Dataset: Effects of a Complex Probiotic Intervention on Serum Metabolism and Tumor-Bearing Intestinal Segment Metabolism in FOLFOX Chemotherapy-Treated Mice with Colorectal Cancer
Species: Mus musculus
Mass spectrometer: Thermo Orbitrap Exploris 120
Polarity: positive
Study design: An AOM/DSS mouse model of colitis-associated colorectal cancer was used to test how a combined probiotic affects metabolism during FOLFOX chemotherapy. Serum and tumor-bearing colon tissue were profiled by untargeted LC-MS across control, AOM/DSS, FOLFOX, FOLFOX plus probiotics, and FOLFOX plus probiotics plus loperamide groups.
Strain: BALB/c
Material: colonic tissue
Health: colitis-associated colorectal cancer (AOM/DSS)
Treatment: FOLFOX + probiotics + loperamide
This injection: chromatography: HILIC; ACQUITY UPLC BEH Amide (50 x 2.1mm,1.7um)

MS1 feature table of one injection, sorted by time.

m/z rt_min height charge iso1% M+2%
475.263 4.14 7.8e5 - - -
262.151 4.14 6.4e5 - - -
345.214 4.14 6.3e5 - - -
315.203 4.14 5.5e5 1 14 -
150.058 4.14 3.0e5 - - -
238.135 4.14 2.9e5 - - -
375.199 4.14 2.9e5 - - -
290.964 4.14 2.7e5 - - -
222.097 4.14 2.6e5 - - -
84.081 4.14 2.2e5 - - -
290.146 4.15 3.0e6 1 10 -
291.082 4.15 2.0e6 - - -
329.038 4.15 1.8e6 - - -
110.071 4.15 1.3e6 - - -
122.081 4.15 1.0e6 - - -
234.145 4.15 9.5e5 - - -
489.115 4.15 9.5e5 - - -
147.113 4.15 7.2e5 - - -
432.221 4.15 6.1e5 - - -
143.081 4.15 6.0e5 - - -
274.990 4.15 4.3e5 - - -
166.086 4.15 3.7e5 - - -
364.066 4.15 2.9e5 - - -
331.044 4.15 2.9e5 - - -
331.055 4.15 2.4e5 - - -
157.074 4.15 2.4e5 - - -
404.226 4.16 1.0e6 1 16 -
174.135 4.16 6.0e5 - - -
345.071 4.16 4.8e5 - - -
342.166 4.16 4.6e5 - - -
182.058 4.16 3.1e5 - - -
455.091 4.16 2.8e5 - - -
420.164 4.16 2.6e5 - - -
238.038 4.16 2.5e5 - - -
232.140 4.17 2.7e6 1 9 -
322.071 4.17 2.4e6 1 11 -
261.156 4.17 1.9e6 1 10 -
303.178 4.17 1.6e6 1 10 -
357.225 4.17 8.9e5 1 17 -
339.098 4.17 7.9e5 - - -
204.087 4.17 7.4e5 - - -
361.079 4.17 5.9e5 - - -
186.076 4.17 2.7e5 - - -
120.081 4.17 2.3e5 - - -
374.215 4.19 1.5e6 1 15 -
343.234 4.19 1.1e6 1 17 -
654.097 4.19 2.9e5 - - -
386.240 4.19 2.7e5 - - -
544.284 4.19 2.2e5 - - -
447.068 4.19 2.2e5 - - -
356.076 4.20 5.0e5 - - -
428.177 4.20 3.8e5 - - -
450.159 4.20 3.3e5 - - -
476.247 4.20 3.2e5 - - -
349.055 4.21 7.5e5 1 12 -
571.309 4.21 4.5e5 2 55 -
371.037 4.21 3.4e5 - - -
331.198 4.21 3.1e5 - - -
137.046 4.21 3.0e5 - - -
258.037 4.21 2.5e5 - - -
532.285 4.21 2.5e5 - - -
360.199 4.21 2.2e5 - - -
343.209 4.22 2.2e6 1 15 -
275.171 4.22 9.7e5 1 12 -
259.093 4.22 7.8e5 - - -
324.046 4.22 7.7e5 - - -
407.229 4.22 4.5e5 1 20 -
262.140 4.22 4.3e5 - - -
375.199 4.22 4.3e5 - - -
308.102 4.22 4.0e5 - - -
627.176 4.22 3.8e5 1 28 -
400.231 4.22 2.4e5 - - -
340.020 4.22 2.2e5 - - -
72.081 4.23 1.3e6 - - -
284.053 4.23 1.2e6 1 8 -
165.051 4.23 8.6e5 - - -
89.107 4.23 7.8e5 - - -
191.139 4.23 6.6e5 - - -
302.064 4.23 4.7e5 - - -
146.165 4.23 4.3e5 - - -
361.184 4.23 2.4e5 - - -
157.080 4.24 1.4e6 - - -
263.087 4.24 1.1e6 1 11 -
289.162 4.24 1.1e6 - - -
140.093 4.24 5.0e5 - - -
397.256 4.26 1.3e6 1 19 -
374.156 4.26 1.2e6 - - -
653.112 4.26 7.6e5 - - -
208.118 4.26 6.9e5 - - -
346.208 4.26 6.8e5 1 15 -
245.077 4.26 5.4e5 - - -
951.468 4.26 4.8e5 2 98 -
503.258 4.26 4.0e5 - - -
156.149 4.26 3.1e5 - - -
390.211 4.26 2.7e5 - - -
272.172 4.27 1.9e6 1 10 -
299.085 4.27 1.6e6 1 10 -
484.117 4.27 1.4e6 1 20 10
249.072 4.27 7.5e5 - - -
315.059 4.27 6.4e5 - - -
506.099 4.27 3.2e5 - - -
321.067 4.27 2.7e5 - - -
471.268 4.27 2.6e5 - - -
377.131 4.27 2.6e5 - - -
260.077 4.27 2.4e5 - - -
418.230 4.27 2.4e5 - - -
319.161 4.27 2.1e5 - - -
450.019 4.28 7.3e5 - - -
690.354 4.28 3.2e5 1 38 -
314.121 4.28 2.7e5 - - -
334.125 4.28 2.6e5 - - -
345.680 4.28 2.6e5 - - -
246.181 4.28 2.5e5 - - -
465.993 4.28 2.3e5 - - -
276.156 4.29 2.8e6 1 10 -
360.140 4.29 2.9e5 - - -
234.087 4.29 2.5e5 - - -
324.059 4.30 1.0e6 1 9 -
200.954 4.30 5.2e5 - - -
480.280 4.30 3.9e5 - - -
346.041 4.30 3.4e5 - - -
216.927 4.30 2.5e5 - - -
355.234 4.31 2.6e5 - - -
224.121 4.31 2.3e5 - - -
630.085 4.31 2.1e5 - - -
204.134 4.33 1.1e6 1 8 -
266.160 4.33 6.7e5 - - -
219.005 4.33 5.0e5 - - -
997.010 4.33 4.5e5 2 95 -
636.284 4.33 4.4e5 - - -
313.030 4.33 4.4e5 - - -
574.809 4.33 4.3e5 2 62 -
332.193 4.33 3.4e5 - - -
273.037 4.33 2.8e5 - - -
346.183 4.33 2.3e5 - - -
382.214 4.34 4.6e5 2 49 -
405.174 4.34 3.3e5 - - -
289.126 4.34 2.5e5 - - -
264.144 4.34 2.3e5 - - -
874.441 4.34 2.3e5 3 153 -
318.177 4.34 2.2e5 - - -
305.001 4.35 5.1e5 - - -
364.065 4.35 4.3e5 - - -
320.975 4.35 3.4e5 - - -
313.112 4.35 3.3e5 - - -
388.219 4.35 2.5e5 - - -
461.248 4.35 2.3e5 - - -
261.156 4.36 6.1e5 - - -
223.075 4.36 5.8e5 1 11 -
454.278 4.36 3.8e5 1 22 -
370.074 4.36 2.9e5 - - -
362.203 4.36 2.7e5 - - -
571.351 4.36 2.5e5 2 67 -
419.189 4.36 2.2e5 - - -
262.176 4.37 1.5e6 - - -
612.128 4.37 6.5e5 - - -
483.015 4.37 4.5e5 1 22 49
376.194 4.37 3.7e5 - - -
756.870 4.37 3.1e5 2 76 -
400.146 4.37 2.6e5 - - -
467.253 4.37 2.3e5 2 64 -
449.077 4.38 1.7e6 1 15 8
223.082 4.38 1.4e6 1 9 -
465.052 4.38 5.2e5 1 18 19
399.145 4.38 4.9e5 - - -
727.026 4.38 3.1e5 3 119 -
441.111 4.38 2.8e5 - - -
530.764 4.38 2.6e5 - - -
142.948 4.39 3.6e5 - - -
457.252 4.39 3.2e5 - - -
488.258 4.39 3.1e5 - - -
769.397 4.39 2.6e5 - - -
771.874 4.39 2.4e5 - - -
236.137 4.39 2.3e5 - - -
170.058 4.41 5.4e5 - - -
390.198 4.41 2.4e5 - - -
283.019 4.42 2.7e6 1 7 -
271.152 4.42 1.7e6 2 35 -
261.037 4.42 1.3e6 1 7 -
243.026 4.42 1.0e6 1 7 -
278.063 4.42 9.4e5 - - -
225.016 4.42 8.8e5 - - -
521.067 4.42 7.8e5 - - -
298.993 4.42 5.8e5 - - -
543.049 4.42 4.6e5 - - -
207.005 4.42 3.9e5 - - -
402.979 4.42 3.8e5 - - -
127.039 4.42 3.4e5 - - -
541.298 4.42 2.3e5 - - -
235.092 4.43 1.1e6 1 9 -
664.172 4.43 5.6e5 1 28 -
718.713 4.43 4.7e5 - - -
489.231 4.43 3.7e5 2 49 -
329.716 4.43 3.3e5 2 35 -
293.098 4.44 1.9e6 1 11 -
235.071 4.45 1.4e6 1 12 -
424.038 4.45 3.8e5 - - -
402.056 4.46 1.2e6 1 9 -
584.133 4.46 7.3e5 - - -
244.165 4.48 4.5e5 1 13 -
